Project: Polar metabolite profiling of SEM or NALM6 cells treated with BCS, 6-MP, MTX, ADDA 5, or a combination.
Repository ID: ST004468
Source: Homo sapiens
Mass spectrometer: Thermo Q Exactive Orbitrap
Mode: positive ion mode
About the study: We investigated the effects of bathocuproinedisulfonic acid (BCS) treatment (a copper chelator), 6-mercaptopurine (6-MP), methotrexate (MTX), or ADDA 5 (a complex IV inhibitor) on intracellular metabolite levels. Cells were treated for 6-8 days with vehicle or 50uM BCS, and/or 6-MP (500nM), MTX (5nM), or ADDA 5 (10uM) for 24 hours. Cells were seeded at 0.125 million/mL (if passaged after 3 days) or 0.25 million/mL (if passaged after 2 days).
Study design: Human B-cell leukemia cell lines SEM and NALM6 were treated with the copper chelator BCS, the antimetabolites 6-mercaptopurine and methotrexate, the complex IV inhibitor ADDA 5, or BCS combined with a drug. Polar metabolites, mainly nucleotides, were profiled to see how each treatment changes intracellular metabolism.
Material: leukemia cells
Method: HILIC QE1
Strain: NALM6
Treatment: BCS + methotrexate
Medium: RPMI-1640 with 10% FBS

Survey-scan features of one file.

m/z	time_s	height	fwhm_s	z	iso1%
349.124	333	1.3e5	10	-	-
199.144	333	1.1e5	80	-	-
452.246	333	1.0e5	59	-	-
177.087	333	8.7e4	16	-	-
343.147	333	8.5e4	22	-	-
181.060	333	8.4e4	38	-	-
113.107	333	8.0e4	16	-	-
213.048	333	7.3e4	22	-	-
121.076	333	7.2e4	6	-	-
279.058	333	6.9e4	21	-	-
192.050	334	6.3e5	16	-	-
252.047	334	1.1e5	21	-	-
374.362	334	8.9e4	43	-	-
138.091	334	8.6e4	43	-	-
277.103	334	8.5e4	13	-	-
174.997	334	8.2e4	21	-	-
152.043	334	7.8e4	14	-	-
403.118	334	7.7e4	24	-	-
218.065	336	2.2e5	18	-	-
319.113	336	6.9e4	16	-	-
174.039	338	6.6e5	16	-	-
233.066	338	8.3e4	16	-	-
254.088	338	8.1e4	16	-	-
194.045	338	7.4e4	27	-	-
72.081	339	7.9e5	19	-	-
295.053	339	4.7e5	38	-	-
146.044	339	2.9e5	18	-	-
503.230	339	1.8e5	61	-	-
210.060	339	1.7e5	24	-	-
132.065	339	1.4e5	34	-	-
180.050	339	1.1e5	10	-	-
232.042	339	1.0e5	14	-	-
433.039	339	9.9e4	16	-	-
160.097	339	8.8e4	48	-	-
330.080	339	8.7e4	10	-	-
142.086	339	8.1e4	19	-	-
274.075	339	7.9e4	35	-	-
343.113	339	7.6e4	10	-	-
176.055	339	6.3e4	18	-	-
595.244	339	5.9e4	18	-	-
